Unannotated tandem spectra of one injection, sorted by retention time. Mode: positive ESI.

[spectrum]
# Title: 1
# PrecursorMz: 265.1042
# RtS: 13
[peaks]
98.9785 (4), 108.9626 (15), 109.9634 (4), 116.9897 (5), 126.9731 (16), 128.9692 (5), 134.9991 (8), 138.9731 (17), 139.9741 (3), 140.9716 (5),
144.9830 (14), 145.9832 (6), 146.9824 (4), 153.0102 (9), 154.9680 (22), 155.9687 (4), 156.9664 (5), 162.9940 (51), 163.9957 (14), 164.9925 (13),
172.9783 (20), 173.9802 (4), 174.9777 (4), 181.0034 (5), 182.9628 (40), 183.9633 (9), 184.9593 (10), 190.9888 (55), 191.9907 (13), 192.9875 (14),
200.9730 (42), 201.9752 (9), 202.9703 (10), 218.9839 (100), 219.9844 (26), 220.9815 (30)

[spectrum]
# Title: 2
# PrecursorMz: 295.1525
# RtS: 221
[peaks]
107.0499 (9), 119.0488 (4), 131.0506 (3), 145.0657 (3), 173.0596 (13), 174.0610 (4), 178.0772 (3), 179.0847 (9), 181.0649 (4), 182.0725 (6),
183.0793 (3), 193.1022 (5), 197.0975 (11), 198.0991 (2), 203.0847 (6), 207.0807 (21), 208.0816 (4), 210.0663 (19), 211.0761 (6), 221.0959 (50),
222.1009 (4), 225.0914 (59), 226.0939 (6), 227.0935 (2), 231.0855 (2), 234.0695 (3), 239.1060 (11), 240.1096 (3), 249.0912 (70), 250.0939 (15),
253.0878 (8), 267.1017 (100), 268.1064 (19), 269.1095 (2), 277.0868 (26), 278.0900 (6)

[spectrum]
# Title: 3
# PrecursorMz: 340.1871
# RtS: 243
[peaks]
109.0630 (5), 123.0815 (10), 159.0435 (6), 181.0813 (5), 205.0533 (4), 209.0809 (5), 225.0999 (4), 239.1065 (10), 249.1266 (6), 253.0855 (5),
255.1001 (35), 256.1124 (8), 267.1042 (7), 268.1031 (8), 277.1216 (15), 291.1325 (9), 308.1710 (6), 309.1471 (7), 340.1918 (100)

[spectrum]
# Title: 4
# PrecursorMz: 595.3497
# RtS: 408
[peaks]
89.0580 (7), 121.0637 (5), 123.0424 (13), 133.0877 (8), 137.0615 (9), 151.0737 (8), 159.1195 (5), 177.0978 (5), 179.1034 (10), 181.0865 (10),
195.0962 (7), 197.0775 (8), 209.0771 (6), 237.1102 (8), 251.1292 (12), 279.1219 (11), 279.1653 (6), 291.2316 (5), 293.1330 (7), 294.1419 (7),
295.1143 (10), 295.1547 (9), 307.1472 (5), 351.1844 (6), 353.2001 (6), 407.2112 (6), 435.2386 (5), 452.2303 (6), 529.2780 (6), 559.3090 (5),
578.2394 (5), 592.4114 (6), 593.3429 (14), 593.4033 (8), 593.6763 (8), 595.3488 (100)

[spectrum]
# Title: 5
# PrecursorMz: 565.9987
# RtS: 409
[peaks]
87.0446 (8), 89.0595 (19), 109.0981 (8), 121.0644 (18), 123.0435 (21), 133.0888 (8), 137.0567 (16), 144.0772 (15), 163.0743 (15), 163.1104 (8),
183.0650 (10), 184.0740 (26), 193.0511 (19), 193.0858 (15), 201.1631 (8), 211.0938 (8), 221.1460 (11), 235.0611 (14), 237.1107 (15), 253.1463 (11),
255.1230 (16), 265.1116 (11), 267.1233 (25), 271.1172 (14), 277.1789 (10), 281.1423 (9), 285.1271 (9), 295.1464 (12), 379.2339 (8), 391.2404 (9),
407.2051 (16), 563.3551 (10), 563.9883 (15), 564.3223 (12), 565.9947 (100)

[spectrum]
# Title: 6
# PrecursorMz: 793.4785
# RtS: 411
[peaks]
89.0625 (3), 125.0902 (2), 133.0874 (5), 137.0977 (2), 166.0898 (4), 177.1092 (2), 183.0631 (2), 195.1011 (3), 197.0777 (4), 207.0988 (2),
209.0826 (3), 211.0953 (3), 217.1225 (2), 223.0888 (2), 237.1125 (2), 237.1455 (2), 247.2043 (3), 255.1151 (2), 291.2338 (3), 311.1530 (2),
325.1573 (3), 385.1879 (2), 393.2286 (2), 425.2195 (2), 451.2410 (2), 683.4064 (3), 728.4284 (2), 774.5126 (2), 790.4588 (4), 791.5014 (2),
793.4731 (100)

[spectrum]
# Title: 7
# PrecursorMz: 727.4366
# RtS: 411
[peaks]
89.0587 (2), 97.0637 (1), 121.0665 (1), 123.0422 (3), 133.0863 (4), 135.0797 (1), 137.0592 (2), 147.0820 (1), 149.1318 (1), 163.0730 (1),
165.0902 (2), 166.0950 (2), 177.1108 (3), 179.1044 (1), 195.1009 (2), 197.0781 (1), 207.0986 (1), 209.0798 (1), 223.0940 (1), 247.2024 (1),
253.1026 (2), 253.1367 (1), 267.1191 (1), 279.1612 (1), 291.2301 (3), 295.1508 (1), 311.1556 (1), 329.1637 (1), 337.1624 (1), 367.1716 (1),
385.1824 (1), 411.2276 (1), 451.2343 (1), 684.3820 (2), 725.4221 (1), 727.4346 (100)

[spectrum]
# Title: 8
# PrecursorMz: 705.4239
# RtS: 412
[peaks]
89.0614 (2), 123.0416 (1), 133.0856 (4), 144.0761 (2), 151.0734 (1), 165.0904 (2), 177.1125 (2), 179.1079 (1), 181.0851 (1), 184.0739 (2),
191.1039 (1), 195.1168 (1), 209.1161 (1), 211.0973 (2), 237.1151 (1), 243.1201 (1), 248.2132 (1), 251.1278 (1), 253.1082 (1), 271.1204 (1),
291.2299 (2), 293.2223 (1), 303.1167 (1), 309.1670 (2), 353.1928 (1), 363.1808 (2), 371.1765 (1), 385.1861 (1), 399.1953 (1), 407.2075 (2),
451.2224 (1), 702.4000 (1), 702.4356 (1), 703.3712 (1), 703.4492 (1), 705.4216 (100)

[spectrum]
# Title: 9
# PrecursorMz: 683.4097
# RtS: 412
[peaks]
89.0594 (2), 121.0650 (3), 123.0435 (2), 124.0816 (1), 133.0880 (2), 137.0592 (2), 137.0963 (1), 149.0956 (1), 177.1105 (3), 181.0841 (3),
195.0981 (1), 197.0795 (2), 209.0801 (1), 211.0934 (1), 237.1136 (1), 247.2056 (2), 249.1099 (1), 255.1263 (1), 267.1210 (1), 291.2333 (3),
311.1414 (2), 327.1419 (1), 353.1925 (1), 381.1906 (1), 383.2012 (1), 419.2133 (1), 451.2289 (2), 551.2856 (1), 557.3036 (2), 617.3688 (1),
639.3798 (1), 641.3715 (1), 680.3999 (2), 681.3376 (2), 681.4031 (2), 683.4097 (100)

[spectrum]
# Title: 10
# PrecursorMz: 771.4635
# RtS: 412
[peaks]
83.0866 (2), 89.0591 (5), 113.0961 (2), 123.0408 (6), 133.0836 (3), 137.0598 (4), 151.0710 (3), 177.0918 (2), 179.0693 (3), 195.1015 (3),
197.0806 (4), 221.1536 (2), 223.0968 (7), 237.1109 (5), 247.2025 (3), 255.1217 (3), 271.1149 (4), 281.1339 (2), 291.2390 (5), 295.1591 (3),
311.1500 (2), 327.1767 (2), 337.1561 (4), 339.1488 (3), 341.1567 (2), 353.1961 (2), 369.1878 (3), 383.1741 (3), 411.2204 (3), 435.2318 (2),
451.1783 (2), 457.1961 (2), 768.5234 (2), 769.3856 (2), 769.5119 (3), 771.4641 (100)

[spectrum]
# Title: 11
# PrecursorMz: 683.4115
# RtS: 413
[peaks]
89.0605 (3), 102.0674 (2), 121.0673 (3), 123.0437 (4), 133.0859 (5), 137.0562 (3), 146.0971 (2), 163.0749 (2), 163.1184 (2), 164.0829 (2),
181.0820 (3), 191.0686 (2), 195.1009 (2), 197.0794 (2), 209.0736 (2), 221.1127 (2), 237.1099 (3), 247.2079 (5), 249.1460 (2), 251.1260 (2),
253.1083 (2), 267.1197 (2), 277.1400 (2), 291.1229 (2), 291.2294 (2), 367.1797 (2), 367.2121 (2), 395.1702 (2), 557.2938 (6), 558.2905 (2),
639.3800 (2), 680.4160 (2), 681.3471 (4), 681.4042 (2), 681.4554 (3), 683.4091 (100)

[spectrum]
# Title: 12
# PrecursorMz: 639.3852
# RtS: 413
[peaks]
85.1023 (1), 89.0611 (2), 121.0636 (3), 123.0421 (3), 133.0852 (4), 153.0902 (2), 165.0899 (2), 181.0837 (3), 193.0844 (2), 193.1282 (2),
197.0782 (2), 209.0776 (3), 221.1142 (4), 247.2066 (2), 253.1095 (2), 255.1210 (2), 267.1217 (2), 291.2317 (1), 293.1440 (2), 295.1549 (2),
307.1468 (2), 309.1328 (2), 323.1541 (2), 337.1210 (1), 337.2499 (1), 339.1436 (2), 365.1915 (2), 385.1790 (2), 393.1996 (1), 451.2422 (1),
636.3771 (3), 637.3269 (2), 637.3660 (3), 637.4030 (2), 637.4789 (2), 639.3840 (100)

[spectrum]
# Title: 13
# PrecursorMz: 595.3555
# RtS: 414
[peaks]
89.0609 (4), 121.0656 (4), 123.0430 (12), 123.0800 (3), 149.1336 (2), 165.0939 (2), 189.0455 (3), 193.0864 (2), 195.1001 (3), 197.0768 (4),
221.0795 (3), 221.1165 (3), 225.0696 (2), 235.1330 (3), 237.1078 (5), 245.1232 (2), 247.2096 (3), 251.0891 (3), 262.1292 (2), 269.1334 (3),
279.1207 (2), 291.1560 (2), 295.1128 (3), 295.1529 (4), 301.0369 (2), 301.0713 (3), 307.1558 (4), 323.1453 (3), 325.1214 (2), 383.1971 (4),
449.2460 (3), 463.2338 (2), 592.3364 (2), 593.2920 (3), 593.3865 (3), 595.3596 (100)

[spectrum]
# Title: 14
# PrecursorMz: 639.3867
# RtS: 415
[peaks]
89.0601 (4), 95.0863 (2), 121.0651 (4), 123.0413 (7), 133.0845 (2), 137.0569 (4), 139.0788 (2), 144.0766 (3), 163.1134 (4), 165.0879 (2),
177.1088 (3), 181.0830 (2), 195.1004 (3), 196.1007 (2), 197.0845 (2), 223.0989 (2), 248.2089 (2), 255.1193 (4), 256.1289 (2), 267.1208 (2),
295.1149 (2), 295.1544 (3), 307.1548 (2), 309.1732 (3), 311.1472 (2), 313.2248 (2), 319.2287 (2), 322.2438 (2), 325.1582 (3), 336.1815 (2),
337.1877 (2), 407.2265 (2), 636.4025 (2), 637.3629 (2), 637.4213 (3), 639.3937 (100)

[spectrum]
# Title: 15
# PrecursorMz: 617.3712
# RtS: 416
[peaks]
123.0410 (11), 137.0606 (7), 181.0838 (8), 209.0800 (6), 243.1218 (4), 251.1346 (5), 253.1398 (5), 255.1189 (5), 287.9534 (5), 289.9420 (11),
290.9306 (11), 295.1499 (5), 311.1460 (5), 329.1523 (5), 329.9566 (5), 331.9534 (14), 333.9484 (5), 349.9560 (5), 351.9619 (8), 353.9560 (8),
373.9561 (6), 391.9720 (5), 393.9688 (18), 413.9803 (18), 415.9715 (15), 416.9615 (7), 455.9868 (14), 457.9840 (6), 475.9933 (34), 477.9340 (5),
477.9919 (33), 539.9454 (4), 540.0070 (95), 558.0187 (34), 602.0292 (5), 617.3677 (100)

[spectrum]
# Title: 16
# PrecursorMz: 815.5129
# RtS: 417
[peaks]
121.1013 (1), 123.0411 (1), 125.0209 (2), 137.0571 (3), 151.0735 (1), 155.0085 (1), 181.0864 (3), 195.0946 (1), 197.0802 (3), 223.0977 (1),
237.1096 (2), 239.1221 (1), 253.1022 (1), 253.1403 (2), 255.1225 (3), 267.1151 (2), 271.1144 (1), 295.1493 (1), 309.1657 (2), 341.1582 (1),
369.1864 (1), 381.1925 (1), 383.1669 (2), 385.1879 (1), 441.2123 (1), 455.2242 (1), 497.3666 (1), 584.2737 (1), 613.3384 (1), 815.5124 (100)

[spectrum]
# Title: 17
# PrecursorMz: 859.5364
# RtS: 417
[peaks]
123.0427 (2), 137.0562 (4), 138.0607 (2), 139.0763 (2), 191.1060 (2), 193.0821 (2), 195.0988 (2), 197.0779 (2), 205.0879 (2), 211.0958 (2),
223.0943 (2), 251.1271 (2), 253.1033 (3), 255.1177 (3), 269.1306 (3), 297.1381 (2), 311.1448 (2), 323.1441 (2), 327.1436 (2), 343.1721 (2),
367.1628 (2), 383.1670 (2), 391.2085 (2), 401.1815 (2), 401.2089 (3), 411.2407 (2), 469.2453 (2), 471.2236 (2), 473.2306 (3), 487.2440 (2),
515.3145 (2), 543.2601 (3), 857.4585 (2), 859.5385 (100)

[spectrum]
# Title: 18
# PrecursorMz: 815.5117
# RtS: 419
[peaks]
95.0476 (1), 121.0625 (2), 123.0423 (4), 123.0797 (2), 137.0560 (2), 181.0851 (5), 183.0656 (1), 193.0842 (2), 197.0799 (3), 211.0878 (3),
237.1130 (2), 239.1293 (1), 253.1059 (2), 255.1158 (2), 265.1077 (1), 269.1358 (2), 271.1174 (3), 309.1637 (2), 315.2049 (1), 327.1721 (1),
335.1941 (2), 341.1546 (2), 353.1637 (1), 369.1897 (1), 383.1717 (2), 388.1944 (1), 395.1634 (1), 411.1999 (1), 415.1994 (1), 462.2582 (1),
471.2243 (2), 485.2488 (2), 781.4780 (1), 812.4268 (2), 813.4399 (1), 815.5130 (100)

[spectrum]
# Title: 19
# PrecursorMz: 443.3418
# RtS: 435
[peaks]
95.0855 (14), 105.0701 (14), 107.0845 (11), 109.1018 (21), 121.1018 (13), 123.0426 (8), 123.1167 (11), 133.1025 (17), 135.1181 (25), 145.1013 (8),
147.1177 (13), 149.0944 (10), 149.1326 (14), 151.0762 (8), 159.1179 (13), 161.1340 (12), 163.1498 (11), 173.1331 (15), 175.1122 (15), 175.1479 (14),
177.1649 (12), 179.0679 (10), 187.1498 (10), 189.1272 (7), 189.1617 (13), 191.1793 (14), 197.0788 (10), 201.1641 (8), 203.1818 (10), 213.1603 (11),
221.1901 (11), 229.1942 (10), 237.1139 (12), 340.3197 (13), 441.2996 (8), 443.3360 (100)

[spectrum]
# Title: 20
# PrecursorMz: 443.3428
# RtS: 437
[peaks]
81.0707 (75), 93.0710 (33), 95.0841 (47), 97.0659 (31), 107.0871 (49), 109.1021 (51), 119.0875 (58), 121.1006 (77), 123.0420 (100), 123.0809 (33),
133.1017 (95), 135.1157 (52), 137.1311 (35), 145.1006 (56), 147.1181 (90), 149.0950 (35), 149.1349 (60), 151.0740 (34), 161.1326 (49), 173.1339 (66),
175.1506 (49), 177.1651 (60), 179.0664 (58), 189.1631 (57), 191.1795 (59), 201.1640 (70), 209.0781 (36), 213.1652 (44), 215.1827 (32), 237.1089 (60),
237.1483 (44), 255.2137 (32), 283.2578 (49), 311.1445 (36), 340.3218 (40), 423.3687 (39)

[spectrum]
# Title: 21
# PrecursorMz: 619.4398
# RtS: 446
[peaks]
125.9914 (2), 137.0580 (2), 137.0971 (2), 209.0769 (2), 237.1077 (2), 245.9384 (3), 247.9338 (2), 269.9392 (4), 274.9346 (2), 287.9453 (3),
289.9423 (6), 290.9280 (4), 311.9478 (3), 329.9557 (2), 331.9543 (7), 333.9519 (4), 351.9604 (6), 352.9433 (3), 353.9544 (4), 373.9637 (3),
391.9737 (3), 393.9690 (13), 395.9680 (2), 413.9772 (9), 415.9736 (8), 416.9517 (2), 455.9885 (15), 457.9873 (4), 475.9912 (15), 477.9890 (31),
478.9948 (3), 519.9975 (2), 540.0063 (66), 541.0031 (4), 558.0151 (21), 619.4394 (100)

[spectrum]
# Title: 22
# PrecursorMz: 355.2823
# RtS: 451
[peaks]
97.0663 (4), 107.0853 (7), 109.1007 (11), 119.0873 (5), 121.0638 (8), 123.0427 (9), 124.0791 (4), 133.1026 (5), 135.1157 (7), 139.0363 (4),
149.1342 (6), 161.1320 (5), 163.1515 (5), 181.0827 (5), 209.0783 (8), 223.0934 (6), 237.1089 (4), 295.1163 (4), 303.1824 (5), 353.1567 (5),
355.2840 (100)

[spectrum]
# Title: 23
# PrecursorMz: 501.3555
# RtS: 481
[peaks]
81.0710 (8), 99.0817 (5), 109.0672 (7), 123.0426 (24), 123.0807 (8), 127.0781 (5), 135.1152 (6), 137.0579 (12), 165.0896 (5), 181.0836 (13),
193.0819 (8), 194.1325 (9), 209.0802 (8), 211.0920 (6), 219.0649 (5), 219.1044 (6), 223.0962 (7), 237.1091 (20), 237.1467 (7), 239.1222 (9),
255.1241 (7), 279.1544 (7), 295.1465 (5), 309.1696 (8), 347.2574 (7), 369.1882 (9), 399.2867 (9), 467.3459 (22), 481.3281 (5), 482.3389 (6),
498.2711 (5), 498.3700 (9), 499.2491 (5), 499.3404 (26), 499.3768 (33), 501.3555 (100)

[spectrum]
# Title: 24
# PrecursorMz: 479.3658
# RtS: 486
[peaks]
81.0718 (35), 93.0696 (52), 95.0846 (31), 109.0999 (32), 121.0633 (35), 121.1005 (65), 123.0429 (91), 123.0819 (37), 123.1166 (41), 125.0606 (31),
133.1004 (30), 135.1159 (58), 137.0599 (66), 137.1341 (51), 147.1190 (39), 149.1315 (32), 151.1508 (50), 153.0535 (30), 159.1162 (36), 161.0932 (29),
161.1318 (34), 163.1461 (33), 167.0710 (42), 175.1476 (34), 177.0918 (100), 179.0667 (34), 179.1048 (30), 191.1073 (38), 191.1858 (34), 197.0777 (37),
221.1122 (39), 371.3273 (29), 425.3420 (32), 443.3504 (54), 477.2437 (36), 477.3302 (84)

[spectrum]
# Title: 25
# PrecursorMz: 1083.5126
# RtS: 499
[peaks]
535.2714 (100), 536.2731 (38), 537.2790 (15), 538.2879 (4), 549.2505 (2)

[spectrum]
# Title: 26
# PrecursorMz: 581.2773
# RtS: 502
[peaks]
123.0425 (5), 137.0567 (2), 149.1319 (2), 163.0728 (2), 183.0706 (2), 193.0854 (2), 209.0791 (2), 221.1145 (2), 223.0969 (2), 237.1107 (3),
249.1135 (2), 253.1062 (2), 265.1026 (2), 267.1201 (3), 293.1339 (2), 295.1491 (4), 307.1956 (2), 323.1461 (3), 477.2630 (3), 493.2205 (2),
495.2835 (2), 507.2429 (1), 521.2548 (2), 522.2747 (2), 526.2562 (2), 549.2498 (4), 550.2592 (21), 551.2598 (7), 552.2727 (2), 553.2767 (14),
554.2932 (3), 578.4330 (2), 579.3064 (2), 579.3940 (3), 579.4304 (5), 581.2770 (100)

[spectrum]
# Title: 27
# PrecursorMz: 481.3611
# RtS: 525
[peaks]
95.0869 (6), 97.0626 (5), 109.1001 (7), 121.1012 (5), 123.0414 (13), 127.0407 (6), 137.0565 (8), 141.0533 (5), 151.0740 (5), 163.0717 (5),
169.0484 (14), 179.0656 (6), 181.0829 (10), 193.0856 (10), 195.0997 (6), 197.0806 (6), 211.0951 (5), 219.0988 (5), 221.1127 (5), 223.0913 (7),
235.1310 (7), 237.1103 (17), 251.1263 (12), 267.1182 (6), 271.1174 (5), 279.1607 (6), 291.1549 (5), 293.1363 (6), 295.1530 (16), 307.1555 (6),
351.1725 (7), 421.2262 (5), 478.3403 (6), 479.2354 (5), 479.3492 (91), 481.3639 (100)

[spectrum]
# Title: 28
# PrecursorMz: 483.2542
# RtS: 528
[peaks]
109.1017 (6), 111.1163 (5), 121.0642 (8), 123.0425 (13), 127.0384 (13), 137.0561 (6), 141.0536 (5), 155.0319 (7), 164.0794 (5), 165.0527 (4),
167.0739 (5), 169.0493 (16), 177.0869 (5), 179.0688 (4), 181.0837 (13), 183.0625 (7), 193.0846 (5), 195.1004 (6), 209.0770 (7), 209.1151 (5),
211.0955 (5), 215.0569 (6), 223.0963 (7), 235.1353 (7), 237.1127 (13), 253.1409 (4), 267.1240 (6), 293.1408 (7), 295.1538 (12), 311.1463 (5),
335.1804 (5), 351.1769 (6), 480.3542 (14), 481.2435 (7), 481.2730 (10), 481.3653 (100)

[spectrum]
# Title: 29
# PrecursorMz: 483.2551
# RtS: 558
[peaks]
119.0870 (17), 121.0636 (19), 123.0422 (100), 137.0578 (38), 163.1126 (17), 165.0549 (27), 165.0910 (17), 177.0877 (30), 179.0715 (33), 181.0822 (52),
183.0643 (22), 193.0847 (37), 195.1047 (32), 197.0830 (28), 209.0766 (28), 209.1123 (22), 221.1124 (21), 223.0938 (45), 235.1293 (50), 237.1098 (75),
239.0933 (23), 239.1216 (18), 251.1271 (40), 255.1214 (21), 267.1220 (34), 279.1566 (17), 293.1358 (19), 293.1686 (20), 295.1514 (54), 311.1540 (19),
351.1791 (28), 353.1969 (34), 481.2750 (47), 481.3633 (58), 481.5198 (18), 483.2619 (53)

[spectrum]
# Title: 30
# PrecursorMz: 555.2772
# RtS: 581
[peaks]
121.0619 (19), 123.0419 (100), 137.0580 (23), 163.0748 (18), 177.0855 (15), 179.0682 (22), 179.1065 (36), 181.0824 (57), 183.0637 (20), 193.0839 (28),
195.0976 (32), 197.0802 (38), 209.0795 (25), 211.0936 (15), 223.0956 (34), 235.1283 (26), 237.1100 (59), 239.0967 (14), 239.1248 (14), 251.0933 (19),
251.1271 (40), 253.1066 (18), 253.1404 (21), 255.1180 (21), 265.1104 (14), 267.1233 (17), 269.1369 (14), 293.1343 (19), 295.1516 (23), 309.1309 (19),
309.1698 (15), 311.1452 (24), 323.1471 (16), 351.1789 (20), 425.2115 (14), 553.3010 (25)

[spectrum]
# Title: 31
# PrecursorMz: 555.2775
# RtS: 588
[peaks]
121.0642 (20), 123.0421 (100), 123.0799 (16), 137.0570 (39), 163.0723 (16), 177.0891 (27), 179.0681 (18), 179.1045 (22), 181.0852 (64), 183.0635 (19),
193.0812 (17), 195.0981 (51), 197.0784 (41), 207.0981 (15), 209.0765 (27), 221.1166 (25), 223.0970 (18), 235.1311 (33), 237.1103 (62), 239.0892 (15),
251.1255 (31), 253.1026 (25), 253.1390 (16), 255.1214 (31), 267.1197 (17), 277.1468 (16), 293.1732 (16), 295.1250 (15), 295.1502 (50), 309.1666 (19),
311.1471 (27), 313.1622 (17), 323.1466 (15), 325.1623 (18), 425.2169 (17), 553.2966 (28)

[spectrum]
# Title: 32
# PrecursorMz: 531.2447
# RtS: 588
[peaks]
121.0631 (14), 123.0418 (66), 137.0578 (27), 163.0753 (6), 165.0539 (9), 179.0692 (12), 179.1058 (11), 181.0833 (27), 193.0830 (22), 195.0969 (11),
197.0785 (32), 203.1052 (6), 209.0781 (30), 211.0954 (16), 223.0927 (7), 237.1103 (21), 251.0859 (9), 251.1260 (15), 253.1004 (9), 255.1208 (26),
267.1216 (20), 269.1388 (9), 271.1165 (8), 281.1008 (7), 281.1352 (9), 283.1129 (10), 311.1456 (11), 329.1573 (7), 339.1726 (6), 341.1541 (9),
343.1745 (9), 367.1743 (8), 529.2648 (10), 529.3699 (10), 529.4588 (100), 531.2412 (6)

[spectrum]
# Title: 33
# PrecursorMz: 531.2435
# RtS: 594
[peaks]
123.0423 (63), 124.0442 (8), 137.0580 (34), 139.0743 (8), 163.0721 (10), 165.0524 (17), 179.0678 (17), 179.1051 (16), 181.0846 (18), 183.0645 (17),
193.0848 (11), 195.1002 (15), 197.0790 (43), 209.0758 (16), 211.0937 (21), 221.1143 (10), 223.0924 (14), 237.1113 (9), 239.0889 (9), 239.1256 (9),
249.1095 (8), 251.1234 (10), 253.1040 (11), 253.1420 (8), 255.1214 (33), 267.1209 (9), 269.1288 (8), 271.1161 (15), 281.1363 (8), 295.1531 (13),
311.1437 (15), 329.1645 (13), 339.1732 (11), 529.2592 (9), 529.3534 (11), 529.4613 (100)

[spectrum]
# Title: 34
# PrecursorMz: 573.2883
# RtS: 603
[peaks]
121.0644 (35), 123.0421 (100), 137.0579 (38), 165.0549 (16), 179.0679 (39), 181.0839 (67), 183.0631 (23), 193.1231 (14), 195.0994 (34), 197.0779 (50),
209.0794 (23), 211.0927 (29), 221.1146 (17), 223.0941 (26), 235.1296 (19), 237.1101 (44), 239.1228 (14), 249.1097 (16), 251.0911 (16), 251.1268 (22),
253.1046 (16), 253.1429 (14), 255.1201 (33), 267.1209 (17), 269.1345 (15), 271.1153 (16), 283.1154 (14), 295.1512 (28), 309.1679 (17), 311.1447 (32),
313.1626 (31), 327.1471 (13), 329.1558 (32), 369.1877 (14), 571.3031 (21), 571.4672 (15)

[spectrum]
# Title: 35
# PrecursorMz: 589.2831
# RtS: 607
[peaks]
123.0422 (100), 137.0563 (42), 138.0620 (14), 139.0747 (21), 165.0871 (13), 177.0894 (14), 179.0676 (31), 181.0842 (53), 183.0637 (17), 193.0842 (30),
195.0999 (36), 197.0793 (47), 209.0794 (19), 211.0949 (22), 221.1142 (21), 223.0935 (13), 235.1323 (15), 237.1093 (37), 251.0897 (14), 251.1272 (16),
253.1049 (16), 253.1418 (13), 255.1211 (35), 267.1206 (14), 269.1360 (26), 283.1196 (14), 295.1531 (24), 309.1659 (17), 311.1478 (21), 313.1588 (18),
325.1633 (21), 329.1612 (53), 351.1827 (12), 587.3099 (20), 587.3941 (14), 587.5058 (27)

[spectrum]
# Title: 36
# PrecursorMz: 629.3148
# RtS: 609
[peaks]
121.0641 (40), 123.0415 (100), 137.0577 (47), 179.1056 (24), 181.0827 (51), 183.0623 (27), 193.0819 (22), 195.0983 (33), 197.0802 (50), 209.0789 (35),
211.0932 (18), 223.0932 (24), 235.1307 (21), 237.1095 (52), 239.0906 (19), 251.1262 (32), 255.1216 (43), 265.1053 (18), 267.1214 (21), 269.1365 (18),
283.1183 (17), 293.1346 (17), 295.1518 (30), 309.1299 (16), 309.1686 (20), 311.1448 (30), 313.1631 (23), 323.1466 (38), 325.1643 (26), 329.1569 (49),
341.1529 (25), 343.1745 (19), 369.1890 (21), 571.5078 (22), 627.2971 (18), 627.5293 (37)

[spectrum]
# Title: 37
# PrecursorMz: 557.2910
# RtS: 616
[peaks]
121.0631 (19), 123.0418 (100), 137.0579 (50), 138.0655 (21), 177.0886 (26), 179.0673 (27), 179.1044 (16), 181.0855 (66), 183.0611 (19), 193.0834 (36),
195.0990 (50), 197.0788 (36), 207.0963 (16), 209.0775 (34), 211.0953 (21), 221.1152 (21), 223.0935 (34), 235.1303 (18), 237.1107 (70), 239.1251 (16),
251.1252 (21), 253.1056 (33), 253.1406 (21), 255.1197 (38), 267.1195 (24), 269.1360 (27), 293.1347 (23), 295.1508 (37), 309.1297 (16), 309.1663 (18),
311.1461 (24), 353.1943 (20), 369.1873 (15), 425.2131 (16), 555.2928 (20), 557.2875 (36)

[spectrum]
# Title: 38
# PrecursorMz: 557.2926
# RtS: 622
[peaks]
121.0619 (16), 123.0416 (100), 137.0568 (42), 139.0732 (17), 164.0796 (13), 177.0908 (19), 179.0706 (25), 179.1052 (22), 181.0838 (56), 183.0637 (25),
193.0850 (20), 195.1007 (55), 197.0786 (40), 209.0777 (32), 211.0962 (16), 221.1158 (20), 223.0956 (25), 235.1311 (28), 237.1101 (49), 239.0892 (17),
251.1254 (23), 253.1050 (23), 253.1406 (21), 255.1198 (42), 267.1203 (37), 293.1358 (14), 293.1722 (17), 295.1513 (31), 297.1297 (15), 309.1680 (17),
311.1459 (33), 313.1634 (15), 329.1578 (19), 367.2085 (14), 425.2101 (14), 555.2855 (25)

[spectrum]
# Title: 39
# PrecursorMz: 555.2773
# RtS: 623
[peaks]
123.0416 (93), 137.0592 (32), 139.0747 (25), 163.0731 (20), 165.0524 (22), 177.0896 (18), 179.0681 (18), 179.1050 (20), 181.0838 (65), 183.0618 (17),
193.0840 (47), 195.0995 (36), 197.0778 (31), 209.0776 (41), 221.1139 (21), 223.0938 (33), 235.1341 (26), 237.1110 (100), 251.1254 (36), 253.1045 (21),
253.1428 (25), 255.1213 (40), 267.1212 (27), 277.1426 (18), 293.1370 (25), 293.1729 (20), 295.1514 (40), 307.1530 (18), 309.1318 (17), 309.1695 (27),
311.1479 (22), 351.1789 (18), 552.6346 (18), 553.2942 (32), 553.5425 (20), 555.2802 (31)

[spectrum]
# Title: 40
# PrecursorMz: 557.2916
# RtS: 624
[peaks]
121.0626 (21), 123.0420 (100), 137.0586 (42), 163.0738 (17), 177.0878 (20), 179.0691 (36), 179.1034 (19), 181.0842 (79), 183.0634 (20), 193.0842 (28),
195.0985 (57), 197.0790 (40), 209.0782 (24), 211.0950 (29), 221.1127 (27), 223.0958 (40), 235.1289 (26), 236.1335 (18), 237.1088 (63), 239.1245 (17),
251.1273 (42), 253.1057 (20), 253.1399 (24), 255.1172 (27), 267.1219 (21), 279.1159 (16), 295.1496 (55), 307.1525 (21), 309.1699 (26), 311.1500 (24),
329.1591 (17), 367.2077 (18), 383.2059 (17), 555.2747 (23), 555.3198 (21), 557.2924 (31)

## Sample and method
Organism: Ceratotherium simum simum
Instrument: maXis
Preparation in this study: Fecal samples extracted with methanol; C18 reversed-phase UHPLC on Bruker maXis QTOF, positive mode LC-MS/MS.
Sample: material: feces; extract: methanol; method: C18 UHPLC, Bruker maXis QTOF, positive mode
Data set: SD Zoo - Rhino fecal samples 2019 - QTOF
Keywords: rhino, transition, fecal metabolome
